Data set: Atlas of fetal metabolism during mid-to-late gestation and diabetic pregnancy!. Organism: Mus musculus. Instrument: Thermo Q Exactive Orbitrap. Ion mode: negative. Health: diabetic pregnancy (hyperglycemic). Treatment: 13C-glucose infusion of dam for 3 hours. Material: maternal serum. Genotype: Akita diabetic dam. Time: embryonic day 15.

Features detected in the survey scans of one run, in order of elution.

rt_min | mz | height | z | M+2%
14.63 | 172.956 | 5.6e5 | - | -
14.63 | 182.978 | 3.4e4 | - | -
14.63 | 236.920 | 2.3e4 | - | -
14.63 | 411.088 | 1.8e4 | - | -
14.69 | 330.912 | 1.8e4 | - | -
14.75 | 94.991 | 4.2e5 | - | -
14.75 | 182.991 | 8.4e4 | - | -
14.75 | 315.884 | 2.7e4 | - | -
14.75 | 330.858 | 1.8e4 | - | -
14.75 | 215.046 | 1.6e4 | - | -
14.81 | 406.900 | 1.6e5 | - | -
14.81 | 250.035 | 9.6e4 | - | -
14.81 | 194.939 | 4.7e4 | - | -
14.81 | 251.946 | 3.2e4 | - | -
14.81 | 311.167 | 2.4e4 | - | -
14.81 | 234.925 | 1.5e4 | - | -
14.86 | 168.048 | 4.5e4 | - | -
14.86 | 343.062 | 1.6e4 | - | -
14.92 | 332.895 | 7.0e4 | 1 | -
14.92 | 156.953 | 2.3e4 | - | -
14.98 | 182.935 | 1.1e5 | - | -
14.98 | 173.956 | 5.8e4 | 1 | -
14.98 | 94.969 | 2.4e4 | - | -
14.98 | 312.902 | 2.2e4 | - | -
14.98 | 388.890 | 1.7e4 | - | -
14.98 | 307.994 | 1.5e4 | - | -
14.98 | 316.881 | 1.4e4 | - | -
15.04 | 182.987 | 8.6e4 | - | -
15.04 | 354.902 | 1.6e4 | - | -
15.10 | 154.946 | 7.2e4 | - | -
15.10 | 235.952 | 2.8e4 | - | -
15.10 | 292.915 | 1.5e4 | - | -
15.15 | 328.923 | 2.8e5 | 1 | 9
15.15 | 96.976 | 6.2e4 | - | -
15.15 | 407.900 | 3.4e4 | - | -
15.15 | 352.894 | 2.3e4 | - | -
15.15 | 173.968 | 1.5e4 | - | -
15.22 | 250.946 | 3.3e5 | - | -
15.22 | 314.885 | 1.8e5 | - | -
15.22 | 206.045 | 1.1e5 | - | -
15.22 | 182.990 | 9.3e4 | - | -
15.22 | 392.862 | 7.0e4 | 1 | -
15.22 | 154.958 | 6.4e4 | - | -
15.22 | 430.872 | 3.1e4 | - | -
15.22 | 270.892 | 2.1e4 | - | -
15.22 | 232.948 | 1.7e4 | - | -
15.22 | 372.913 | 1.5e4 | - | -
15.22 | 156.947 | 1.5e4 | - | -
15.27 | 172.969 | 2.5e5 | - | -
15.27 | 232.923 | 6.6e4 | - | -
15.27 | 174.953 | 4.3e4 | - | -
15.27 | 416.831 | 3.0e4 | - | -
15.27 | 114.950 | 2.0e4 | - | -
15.27 | 234.931 | 1.9e4 | - | -
15.27 | 256.915 | 1.5e4 | - | -
15.33 | 198.948 | 1.9e4 | - | -
15.33 | 415.843 | 1.5e4 | - | -
15.39 | 252.943 | 2.5e4 | - | -
15.39 | 232.936 | 1.6e4 | - | -
15.45 | 182.946 | 2.9e4 | - | -
15.45 | 498.825 | 2.5e4 | - | -
15.45 | 154.971 | 2.5e4 | - | -
15.51 | 414.843 | 7.0e4 | - | -
15.51 | 258.902 | 1.5e4 | - | -
15.51 | 276.925 | 1.5e4 | - | -
15.57 | 182.988 | 8.8e4 | - | -
15.62 | 254.918 | 2.2e5 | - | -
15.62 | 354.877 | 1.1e5 | - | -
15.62 | 336.867 | 6.3e4 | - | -
15.62 | 356.865 | 1.6e4 | - | -
15.68 | 183.029 | 1.1e5 | - | -
15.68 | 182.899 | 6.7e4 | - | -
15.68 | 436.825 | 2.9e4 | - | -
15.68 | 320.894 | 2.5e4 | - | -
15.68 | 184.894 | 2.3e4 | - | -
15.68 | 95.003 | 2.3e4 | - | -
15.68 | 254.930 | 1.7e4 | - | -
15.68 | 392.833 | 1.4e4 | - | -
15.74 | 158.942 | 9.3e4 | - | -
15.74 | 255.917 | 2.4e4 | - | -
15.74 | 240.889 | 2.1e4 | - | -
15.80 | 94.969 | 2.1e4 | - | -
15.80 | 370.850 | 2.0e4 | - | -
15.80 | 476.816 | 1.9e4 | - | -
15.86 | 194.951 | 1.5e5 | - | -
15.86 | 182.992 | 4.7e4 | - | -
15.86 | 272.018 | 3.7e4 | - | -
15.86 | 320.889 | 2.5e4 | - | -
15.86 | 386.845 | 1.7e4 | - | -
15.92 | 294.910 | 6.2e4 | - | -
15.92 | 290.028 | 5.0e4 | - | -
15.98 | 520.806 | 3.8e4 | - | -
15.98 | 260.922 | 2.8e4 | - | -
15.98 | 316.043 | 1.7e4 | - | -
15.98 | 324.873 | 1.6e4 | - | -
16.04 | 94.991 | 5.2e5 | - | -
16.04 | 204.912 | 2.4e5 | - | -
16.04 | 376.859 | 7.7e4 | 1 | -
16.04 | 276.900 | 4.1e4 | - | -
16.04 | 442.829 | 2.9e4 | - | -
16.04 | 72.968 | 2.7e4 | - | -
16.04 | 290.887 | 2.7e4 | - | -
16.04 | 280.881 | 1.9e4 | - | -
16.04 | 420.850 | 1.8e4 | - | -
16.04 | 542.788 | 1.7e4 | - | -
16.04 | 206.910 | 1.6e4 | - | -
16.04 | 346.852 | 1.5e4 | - | -
16.09 | 224.914 | 1.1e5 | - | -
16.09 | 312.010 | 7.6e4 | - | -
16.09 | 234.944 | 5.8e4 | - | -
16.09 | 342.871 | 3.9e4 | - | -
16.09 | 160.948 | 3.7e4 | - | -
16.09 | 323.873 | 3.6e4 | - | -
16.09 | 316.892 | 3.5e4 | - | -
16.09 | 176.940 | 2.3e4 | - | -
16.09 | 548.793 | 2.3e4 | - | -
16.09 | 156.950 | 1.9e4 | - | -
16.09 | 326.850 | 1.8e4 | - | -
16.09 | 246.903 | 1.5e4 | - | -
16.15 | 244.905 | 2.0e5 | - | -
16.15 | 310.876 | 1.7e5 | - | -
16.15 | 350.869 | 1.3e5 | - | -
16.15 | 264.907 | 7.7e4 | - | -
16.15 | 377.981 | 5.2e4 | - | -
16.15 | 300.915 | 5.2e4 | - | -
16.15 | 330.879 | 4.9e4 | - | -
16.15 | 448.835 | 4.9e4 | - | -
16.15 | 482.822 | 4.4e4 | - | -
16.15 | 335.881 | 4.1e4 | - | -
16.15 | 460.840 | 4.0e4 | - | -
16.15 | 288.895 | 3.4e4 | - | -
16.15 | 343.869 | 3.0e4 | - | -
16.15 | 382.863 | 2.7e4 | - | -
16.15 | 365.864 | 2.7e4 | - | -
16.15 | 418.846 | 2.5e4 | - | -
16.15 | 385.860 | 2.0e4 | - | -
16.15 | 396.850 | 2.0e4 | - | -
16.15 | 526.813 | 1.8e4 | - | -
16.15 | 397.846 | 1.5e4 | - | -
16.21 | 416.840 | 1.4e5 | - | -
16.21 | 370.871 | 6.7e4 | - | -
16.21 | 388.863 | 5.4e4 | - | -
16.21 | 436.843 | 5.3e4 | - | -
16.21 | 368.866 | 4.7e4 | - | -
16.21 | 318.886 | 4.4e4 | - | -
16.21 | 421.848 | 4.2e4 | - | -
16.21 | 474.831 | 3.8e4 | - | -
16.21 | 182.979 | 3.1e4 | - | -
16.21 | 417.974 | 2.8e4 | - | -
16.21 | 454.836 | 2.4e4 | - | -
16.21 | 304.900 | 1.9e4 | - | -
16.21 | 328.887 | 1.5e4 | - | -
16.27 | 373.883 | 8.6e4 | - | -
16.27 | 417.860 | 7.1e4 | - | -
16.27 | 384.874 | 6.3e4 | - | -
16.27 | 840.694 | 4.1e4 | - | -
16.27 | 628.767 | 4.0e4 | - | -
16.27 | 432.857 | 3.4e4 | - | -
16.27 | 540.818 | 2.9e4 | - | -
16.27 | 566.803 | 2.6e4 | - | -
16.27 | 500.822 | 2.6e4 | - | -
16.27 | 210.079 | 1.9e4 | - | -
16.32 | 182.955 | 8.0e4 | - | -
16.32 | 366.884 | 7.8e4 | - | -
16.32 | 452.850 | 7.3e4 | - | -
16.32 | 538.818 | 6.7e4 | - | -
16.32 | 472.847 | 3.5e4 | - | -
16.32 | 101.979 | 2.5e4 | - | -
16.38 | 683.771 | 4.0e4 | - | -
16.38 | 184.892 | 3.1e4 | - | -
16.38 | 182.996 | 2.5e4 | - | -
16.44 | 134.984 | 1.5e5 | - | -
16.44 | 838.053 | 1.1e5 | - | -
16.44 | 160.963 | 7.3e4 | - | -
16.49 | 101.010 | 4.4e5 | - | -
16.49 | 183.027 | 1.1e5 | - | -
16.49 | 182.991 | 8.6e4 | - | -
16.49 | 789.734 | 5.6e4 | - | -
16.49 | 99.005 | 4.9e4 | - | -
16.55 | 101.012 | 4.0e5 | - | -
16.55 | 167.012 | 2.3e5 | - | -
16.55 | 683.436 | 2.0e5 | - | -
16.55 | 877.703 | 1.9e5 | - | -
16.55 | 860.042 | 1.9e5 | - | -
16.55 | 789.399 | 1.6e5 | - | -
16.55 | 166.948 | 1.6e5 | - | -
16.55 | 141.020 | 1.6e5 | - | -
16.55 | 163.013 | 1.5e5 | - | -
16.55 | 185.032 | 1.4e5 | - | -
16.55 | 183.030 | 9.2e4 | - | -
16.55 | 158.942 | 8.4e4 | - | -
16.55 | 292.907 | 7.2e4 | - | -
16.60 | 228.941 | 4.9e5 | - | -
16.60 | 228.956 | 4.0e5 | - | -
16.60 | 166.980 | 3.3e5 | - | -
16.60 | 294.959 | 3.3e5 | - | -
16.60 | 190.953 | 3.0e5 | - | -
16.60 | 200.956 | 2.8e5 | - | -
16.60 | 294.851 | 2.6e5 | - | -
16.60 | 295.033 | 2.5e5 | - | -
16.60 | 166.934 | 2.4e5 | - | -
16.60 | 122.976 | 2.2e5 | - | -
16.60 | 266.928 | 2.1e5 | - | -
16.60 | 228.888 | 2.1e5 | - | -
16.60 | 334.833 | 2.1e5 | - | -
16.60 | 162.951 | 2.0e5 | - | -
16.60 | 163.993 | 1.8e5 | - | -
16.60 | 206.938 | 1.7e5 | - | -
16.60 | 207.026 | 1.7e5 | - | -
16.60 | 372.891 | 1.4e5 | - | -
16.60 | 184.941 | 1.4e5 | - | -
16.60 | 983.668 | 1.4e5 | - | -
16.60 | 767.410 | 1.3e5 | - | -
16.60 | 416.897 | 1.2e5 | - | -
16.60 | 813.730 | 1.0e5 | - | -
16.60 | 919.694 | 9.6e4 | - | -
16.60 | 780.756 | 7.0e4 | - | -
16.66 | 122.961 | 5.9e5 | - | -
16.66 | 122.962 | 5.2e5 | - | -
16.66 | 908.703 | 5.2e5 | - | -
16.66 | 791.735 | 3.6e5 | - | -
16.66 | 334.961 | 3.4e5 | - | -
16.66 | 449.859 | 3.3e5 | - | -
16.66 | 100.976 | 3.2e5 | - | -
16.66 | 462.866 | 3.1e5 | - | -
16.66 | 383.887 | 3.0e5 | - | -
16.66 | 188.949 | 3.0e5 | - | -
16.66 | 164.976 | 3.0e5 | - | -
16.66 | 399.881 | 2.9e5 | - | -
16.66 | 205.965 | 2.7e5 | - | -
16.66 | 122.972 | 2.7e5 | - | -
16.66 | 250.939 | 2.6e5 | - | -
16.66 | 162.981 | 2.6e5 | - | -
16.66 | 696.774 | 2.6e5 | - | -
16.66 | 122.958 | 2.6e5 | - | -
16.66 | 376.905 | 2.5e5 | - | -
16.66 | 140.995 | 2.3e5 | - | -
16.66 | 686.273 | 2.2e5 | - | -
16.66 | 206.981 | 2.1e5 | - | -
16.66 | 760.749 | 2.1e5 | - | -
16.66 | 183.023 | 2.1e5 | - | -
16.66 | 166.948 | 2.1e5 | - | -
16.66 | 184.994 | 2.0e5 | - | -
16.66 | 188.957 | 2.0e5 | - | -
16.66 | 749.758 | 1.9e5 | - | -
16.66 | 150.961 | 1.8e5 | - | -
16.66 | 732.089 | 1.8e5 | - | -
16.66 | 131.966 | 1.8e5 | - | -
16.66 | 315.400 | 1.8e5 | - | -
16.66 | 362.890 | 1.7e5 | - | -
16.66 | 897.701 | 1.7e5 | - | -
16.66 | 180.959 | 1.6e5 | - | -
16.66 | 140.959 | 1.6e5 | - | -
16.66 | 666.277 | 1.5e5 | 2 | -
16.66 | 489.851 | 1.5e5 | - | -
16.66 | 621.812 | 1.4e5 | - | -
16.66 | 312.973 | 1.3e5 | - | -
16.66 | 109.984 | 1.3e5 | - | -
16.66 | 184.975 | 1.3e5 | - | -
16.66 | 537.829 | 1.3e5 | - | -
16.66 | 294.970 | 1.2e5 | - | -
16.66 | 144.993 | 1.2e5 | - | -
16.66 | 100.217 | 1.2e5 | - | -
16.66 | 306.920 | 1.2e5 | - | -
16.66 | 438.863 | 1.2e5 | - | -
16.66 | 347.954 | 1.1e5 | - | -
16.66 | 100.978 | 1.1e5 | - | -
16.66 | 633.292 | 1.1e5 | - | -
16.66 | 143.990 | 1.0e5 | - | -
16.66 | 312.856 | 9.3e4 | - | -
16.66 | 180.925 | 8.8e4 | - | -
16.66 | 144.956 | 8.8e4 | - | -
16.66 | 158.987 | 8.8e4 | - | -
16.66 | 102.054 | 6.1e4 | - | -
16.71 | 590.812 | 5.9e5 | - | -
16.71 | 654.785 | 5.3e5 | - | -
16.71 | 389.875 | 4.7e5 | - | -
16.71 | 147.961 | 4.3e5 | - | -
16.71 | 359.890 | 4.2e5 | - | -
16.71 | 303.908 | 4.2e5 | - | -
16.71 | 270.941 | 4.2e5 | - | -
16.71 | 771.739 | 3.9e5 | 1 | -
16.71 | 400.652 | 3.4e5 | - | -
16.71 | 802.739 | 3.2e5 | - | -
16.71 | 256.926 | 3.2e5 | - | -
16.71 | 613.295 | 3.2e5 | - | -
16.71 | 182.987 | 3.1e5 | - | -
16.71 | 601.803 | 2.9e5 | - | -
16.71 | 100.981 | 2.9e5 | - | -
16.71 | 310.934 | 2.5e5 | - | -
16.71 | 81.989 | 2.5e5 | - | -
16.71 | 270.978 | 2.5e5 | - | -
16.71 | 758.749 | 2.4e5 | - | -
16.71 | 568.830 | 2.3e5 | - | -
16.71 | 844.719 | 2.1e5 | - | -
16.71 | 580.309 | 2.0e5 | - | -
16.71 | 674.793 | 2.0e5 | - | -
16.71 | 643.794 | 2.0e5 | - | -
16.71 | 100.989 | 1.9e5 | - | -
16.71 | 91.637 | 1.9e5 | - | -
16.71 | 560.313 | 1.8e5 | 2 | -
16.71 | 401.073 | 1.8e5 | - | -
16.71 | 202.951 | 1.8e5 | - | -
16.71 | 431.866 | 1.7e5 | - | -
16.71 | 296.918 | 1.6e5 | - | -
16.71 | 99.041 | 1.6e5 | - | -
16.71 | 970.677 | 1.5e5 | - | -
16.71 | 100.997 | 1.5e5 | - | -
16.71 | 205.006 | 1.5e5 | - | -
16.71 | 73.726 | 1.5e5 | - | -
16.71 | 321.913 | 1.5e5 | - | -
16.71 | 165.013 | 1.4e5 | - | -
16.71 | 139.992 | 1.3e5 | - | -
16.71 | 290.931 | 1.2e5 | - | -
16.71 | 866.713 | 1.2e5 | - | -
16.71 | 83.724 | 1.2e5 | - | -
16.71 | 168.971 | 1.1e5 | - | -
16.71 | 91.636 | 1.0e5 | - | -
16.71 | 495.839 | 1.0e5 | - | -
16.71 | 248.996 | 9.1e4 | - | -
16.71 | 440.613 | 9.0e4 | - | -
16.71 | 402.882 | 8.5e4 | - | -
16.71 | 178.974 | 5.3e4 | - | -
16.76 | 100.973 | 6.0e5 | - | -
16.76 | 100.988 | 4.0e5 | - | -
16.76 | 204.969 | 3.6e5 | - | -
16.76 | 673.762 | 3.5e5 | - | -
16.76 | 620.780 | 3.5e5 | - | -
16.76 | 587.794 | 2.9e5 | - | -
16.76 | 461.835 | 2.9e5 | - | -
16.76 | 122.947 | 2.5e5 | - | -
16.76 | 162.937 | 2.3e5 | - | -
16.76 | 228.882 | 1.9e5 | - | -
16.76 | 332.899 | 1.8e5 | - | -
16.76 | 100.970 | 1.6e5 | - | -
16.76 | 84.989 | 1.3e5 | - | -
16.76 | 91.243 | 1.3e5 | - | -
16.76 | 271.937 | 9.8e4 | - | -
16.76 | 166.926 | 8.8e4 | - | -
16.76 | 199.955 | 8.2e4 | - | -
16.76 | 166.985 | 6.7e4 | - | -
16.76 | 122.986 | 6.3e4 | - | -
16.81 | 302.889 | 5.8e5 | - | -
16.81 | 122.949 | 3.3e5 | - | -
16.81 | 124.000 | 2.8e5 | - | -
16.81 | 606.786 | 2.5e5 | - | -
16.81 | 143.031 | 1.6e5 | - | -
16.87 | 293.897 | 5.5e5 | - | -
16.87 | 253.905 | 4.0e5 | - | -
16.87 | 456.857 | 3.9e5 | - | -
16.87 | 359.869 | 3.2e5 | - | -
16.87 | 290.892 | 2.4e5 | - | -
16.87 | 146.985 | 1.1e5 | - | -
16.92 | 368.840 | 5.6e5 | - | -
16.92 | 266.913 | 5.3e5 | - | -
16.92 | 450.785 | 5.2e5 | - | -
16.92 | 434.811 | 5.1e5 | - | -
16.92 | 344.860 | 4.4e5 | - | -
16.92 | 472.831 | 3.0e5 | - | -
16.92 | 138.922 | 2.3e5 | - | -
16.92 | 138.982 | 1.4e5 | - | -
16.92 | 181.946 | 1.3e5 | - | -
16.92 | 798.631 | 1.2e5 | - | -
16.92 | 224.921 | 6.6e4 | - | -
16.97 | 384.814 | 5.7e5 | - | -
16.97 | 306.866 | 5.4e5 | - | -
16.97 | 570.725 | 5.0e5 | - | -
16.97 | 504.753 | 4.9e5 | - | -
16.97 | 466.759 | 4.6e5 | - | -
16.97 | 244.930 | 4.2e5 | - | -
16.97 | 586.699 | 4.0e5 | - | -
16.97 | 269.879 | 3.6e5 | - | -
16.97 | 406.821 | 3.0e5 | - | -
16.97 | 158.948 | 2.7e5 | - | -
16.97 | 366.867 | 2.4e5 | - | -
16.97 | 204.878 | 2.1e5 | - | -
16.97 | 100.972 | 2.1e5 | - | -
16.97 | 163.935 | 1.2e5 | - | -
17.02 | 564.717 | 5.4e5 | - | -
17.02 | 400.788 | 5.3e5 | - | -
17.02 | 504.780 | 5.3e5 | - | -
17.02 | 580.691 | 4.8e5 | - | -
17.02 | 482.733 | 4.7e5 | - | -
17.02 | 360.834 | 3.9e5 | - | -
17.02 | 542.735 | 3.7e5 | - | -
17.02 | 203.907 | 3.2e5 | - | -
17.02 | 602.673 | 2.9e5 | - | -
17.02 | 444.778 | 2.9e5 | - | -
17.02 | 138.957 | 2.8e5 | - | -
17.02 | 284.884 | 2.8e5 | - | -
17.02 | 520.727 | 2.3e5 | - | -
17.02 | 566.715 | 2.3e5 | - | -
17.02 | 138.984 | 2.1e5 | - | -
17.02 | 604.735 | 2.0e5 | - | -
17.02 | 138.897 | 1.9e5 | - | -
17.02 | 194.906 | 1.8e5 | - | -
17.02 | 160.940 | 1.6e5 | - | -
17.02 | 72.961 | 1.6e5 | - | -
17.02 | 224.882 | 1.5e5 | - | -
17.02 | 384.840 | 1.3e5 | - | -
